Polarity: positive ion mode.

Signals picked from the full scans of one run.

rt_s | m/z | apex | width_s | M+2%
646 | 139.990 | 3.9e1 | 14 | -
646 | 111.520 | 2.7e1 | 40 | -
646 | 113.017 | 1.8e1 | 15 | -
647 | 115.967 | 2.9e1 | 15 | -
647 | 182.987 | 2.0e1 | 4 | -
647 | 102.088 | 1.1e1 | 8 | -
648 | 143.960 | 2.3e1 | 7 | -
648 | 184.985 | 2.4e1 | 5 | -
648 | 114.973 | 1.0e1 | 6 | -
649 | 159.966 | 1.7e1 | 7 | -
650 | 519.331 | 3.9e1 | 4 | -
651 | 186.958 | 3.7e1 | 2 | -
651 | 112.960 | 1.0e1 | 4 | -
651 | 110.020 | 4.3e1 | 49 | -
652 | 143.965 | 2.1e1 | 7 | -
652 | 101.074 | 1.3e1 | 4 | -
653 | 154.996 | 2.9e1 | 4 | -
653 | 144.982 | 9.1e0 | 5 | -
653 | 185.990 | 7.1e0 | 5 | -
654 | 182.985 | 2.4e1 | 5 | -
654 | 140.993 | 1.4e1 | 4 | -
654 | 241.888 | 2.5e1 | 9 | -
656 | 154.988 | 2.3e1 | 3 | -
656 | 577.271 | 9.1e0 | 7 | -
657 | 100.013 | 1.2e1 | 5 | -
657 | 113.965 | 6.1e1 | 17 | -
657 | 102.090 | 1.2e1 | 5 | -
658 | 186.960 | 3.3e1 | 3 | -
658 | 112.518 | 1.6e1 | 12 | -
660 | 117.958 | 1.2e1 | 3 | -
660 | 223.986 | 7.8e0 | 4 | -
660 | 278.225 | 2.9e1 | 4 | -
660 | 243.893 | 1.2e1 | 4 | -
660 | 163.993 | 8.1e0 | 9 | -
661 | 130.970 | 2.9e1 | 4 | -
661 | 139.992 | 3.9e1 | 8 | -
661 | 182.980 | 2.7e1 | 4 | -
661 | 184.986 | 2.4e1 | 7 | -
662 | 186.963 | 3.6e1 | 7 | -
662 | 125.970 | 1.0e1 | 2 | -
662 | 114.971 | 7.4e0 | 7 | -
662 | 241.882 | 2.0e1 | 4 | -
662 | 201.011 | 9.1e0 | 4 | -
663 | 101.512 | 8.7e0 | 3 | -
663 | 128.954 | 4.3e1 | 20 | -
664 | 184.990 | 2.7e1 | 6 | -
665 | 143.961 | 3.0e1 | 4 | -
665 | 138.979 | 9.3e0 | 5 | -
666 | 487.261 | 4.3e1 | 4 | -
667 | 505.261 | 4.8e1 | 8 | -
667 | 159.969 | 1.9e1 | 8 | -
667 | 117.957 | 1.3e1 | 6 | -
667 | 112.516 | 1.6e1 | 9 | -
667 | 100.015 | 9.1e0 | 5 | -
668 | 101.071 | 1.3e1 | 6 | -
669 | 558.176 | 2.3e1 | 8 | -
669 | 337.281 | 2.2e1 | 5 | -
669 | 142.994 | 1.5e1 | 4 | -
669 | 527.254 | 1.2e1 | 5 | -
670 | 115.967 | 2.5e1 | 4 | -
670 | 130.968 | 3.0e1 | 7 | -
670 | 337.277 | 2.7e1 | 8 | -
671 | 113.016 | 2.0e1 | 16 | -
671 | 128.952 | 3.2e1 | 4 | -
671 | 184.986 | 2.5e1 | 5 | -
671 | 112.964 | 2.0e1 | 8 | -
671 | 158.005 | 1.2e1 | 11 | -
672 | 505.253 | 3.1e1 | 3 | -
672 | 139.025 | 1.0e1 | 4 | -
672 | 158.002 | 8.6e0 | 5 | -
673 | 113.968 | 5.2e1 | 5 | -
673 | 479.305 | 4.3e1 | 4 | -
673 | 143.965 | 2.9e1 | 6 | -
674 | 128.956 | 3.2e1 | 4 | -
674 | 115.967 | 2.3e1 | 3 | -
674 | 506.270 | 1.1e1 | 3 | -
674 | 154.998 | 1.8e1 | 5 | -
674 | 240.100 | 1.4e1 | 9 | -
675 | 412.213 | 1.5e1 | 3 | -
675 | 581.305 | 1.0e1 | 4 | -
675 | 337.171 | 8.1e0 | 4 | -
675 | 637.216 | 1.4e1 | 4 | -
676 | 635.205 | 4.1e1 | 3 | -
676 | 505.258 | 3.1e1 | 4 | -
676 | 110.520 | 1.1e1 | 3 | -
676 | 128.951 | 3.2e1 | 10 | -
676 | 633.207 | 2.6e1 | 8 | -
677 | 137.975 | 7.1e0 | 7 | -
677 | 186.960 | 3.7e1 | 6 | -
677 | 635.200 | 2.7e1 | 4 | -
677 | 163.996 | 8.1e0 | 5 | -
678 | 261.226 | 1.1e1 | 4 | -
678 | 532.365 | 1.0e1 | 6 | -
678 | 169.984 | 8.1e0 | 4 | -
678 | 632.201 | 1.6e1 | 4 | -
679 | 353.272 | 5.0e1 | 6 | -
679 | 184.981 | 2.0e1 | 5 | -
679 | 243.887 | 1.1e1 | 11 | -
679 | 137.975 | 7.1e0 | 7 | -
680 | 412.218 | 1.3e1 | 3 | -
680 | 171.994 | 7.1e0 | 4 | -
681 | 141.961 | 6.2e1 | 6 | -
682 | 111.524 | 3.0e1 | 5 | -
682 | 452.237 | 1.6e1 | 5 | -
682 | 165.988 | 1.4e1 | 8 | -
683 | 143.961 | 2.5e1 | 13 | -
683 | 113.018 | 1.5e1 | 11 | -
683 | 130.967 | 2.3e1 | 9 | -
683 | 337.273 | 1.3e1 | 4 | -
684 | 113.965 | 5.6e1 | 39 | -
684 | 100.013 | 1.7e1 | 13 | -
684 | 101.506 | 7.1e0 | 5 | -
684 | 139.990 | 4.3e1 | 38 | -
684 | 102.092 | 6.9e0 | 5 | -
685 | 184.988 | 2.9e1 | 10 | -
685 | 523.291 | 2.5e1 | 3 | -
685 | 159.970 | 1.3e1 | 7 | -
685 | 112.964 | 1.3e1 | 8 | -
685 | 201.004 | 7.1e0 | 5 | -
686 | 114.014 | 1.2e1 | 3 | -
686 | 101.073 | 1.7e1 | 11 | -
688 | 145.961 | 1.2e1 | 5 | -
688 | 469.241 | 5.0e1 | 8 | -
688 | 111.521 | 3.3e1 | 21 | -
688 | 154.964 | 1.1e1 | 5 | -
688 | 153.993 | 1.0e1 | 4 | -
688 | 542.301 | 1.0e1 | 3 | -
688 | 287.629 | 9.1e0 | 4 | -
689 | 452.242 | 2.1e1 | 4 | -
689 | 101.511 | 7.1e0 | 4 | -
690 | 487.248 | 5.4e1 | 10 | -
690 | 143.962 | 3.0e1 | 14 | -
691 | 139.988 | 4.1e1 | 11 | -
691 | 128.952 | 3.2e1 | 6 | -
691 | 523.335 | 1.6e1 | 4 | -
692 | 130.009 | 9.1e0 | 6 | -
693 | 353.273 | 5.8e1 | 11 | -
693 | 559.195 | 8.1e0 | 4 | -
693 | 469.237 | 3.0e1 | 2 | -
693 | 182.980 | 2.6e1 | 10 | -
693 | 532.338 | 1.8e1 | 4 | -
693 | 144.986 | 8.1e0 | 6 | -
693 | 480.294 | 8.1e0 | 4 | -
694 | 537.299 | 2.2e1 | 5 | -
694 | 111.979 | 1.8e1 | 14 | -
694 | 497.308 | 1.0e1 | 3 | -
695 | 101.967 | 7.1e0 | 3 | -
695 | 101.076 | 1.1e1 | 6 | -
695 | 288.629 | 7.0e0 | 5 | -
696 | 184.986 | 2.7e1 | 7 | -
696 | 488.264 | 1.7e1 | 2 | -
697 | 452.246 | 1.6e1 | 3 | -
697 | 165.986 | 1.1e1 | 11 | -
697 | 154.994 | 2.2e1 | 9 | -
697 | 171.993 | 8.3e0 | 3 | -
698 | 579.294 | 2.5e1 | 9 | -
698 | 140.996 | 2.1e1 | 3 | -
698 | 101.010 | 7.1e0 | 5 | -
698 | 529.263 | 1.0e1 | 8 | -
698 | 114.976 | 8.1e0 | 4 | -
698 | 598.321 | 8.1e0 | 4 | -
699 | 337.282 | 3.7e1 | 6 | -
699 | 113.016 | 1.9e1 | 23 | -
699 | 159.969 | 1.0e1 | 5 | -
700 | 145.953 | 1.6e1 | 5 | -
700 | 184.988 | 3.1e1 | 4 | -
700 | 261.223 | 1.7e1 | 6 | -
701 | 100.010 | 1.4e1 | 6 | -
701 | 580.297 | 1.3e1 | 8 | -
701 | 165.987 | 1.3e1 | 2 | -
701 | 130.003 | 8.4e0 | 4 | -
702 | 128.953 | 3.1e1 | 10 | -
702 | 101.508 | 1.0e1 | 6 | -
703 | 522.288 | 3.2e1 | 7 | -
703 | 126.965 | 8.1e0 | 4 | -
703 | 117.966 | 9.2e0 | 5 | -
703 | 144.984 | 7.5e0 | 3 | -
704 | 279.237 | 5.0e1 | 5 | -
704 | 155.976 | 7.1e0 | 4 | -
704 | 598.303 | 7.1e0 | 4 | -
704 | 130.970 | 2.6e1 | 13 | -
704 | 149.953 | 8.1e0 | 5 | -
705 | 284.922 | 1.0e1 | 4 | -
706 | 112.954 | 9.0e0 | 7 | -
706 | 137.967 | 1.2e1 | 5 | -
707 | 243.890 | 1.2e1 | 5 | -
707 | 130.009 | 7.1e0 | 6 | -
708 | 113.968 | 5.4e1 | 7 | -
708 | 114.016 | 9.1e0 | 4 | -
708 | 145.955 | 1.9e1 | 7 | -
709 | 111.519 | 3.1e1 | 7 | -
709 | 159.970 | 9.1e0 | 5 | -
710 | 115.969 | 2.6e1 | 7 | -
710 | 101.078 | 1.2e1 | 4 | -
711 | 489.267 | 2.1e1 | 5 | -
711 | 704.532 | 9.1e0 | 3 | -
711 | 128.952 | 2.4e1 | 9 | -
711 | 100.017 | 1.4e1 | 5 | -
711 | 165.988 | 1.3e1 | 6 | -
712 | 186.970 | 3.6e1 | 6 | -
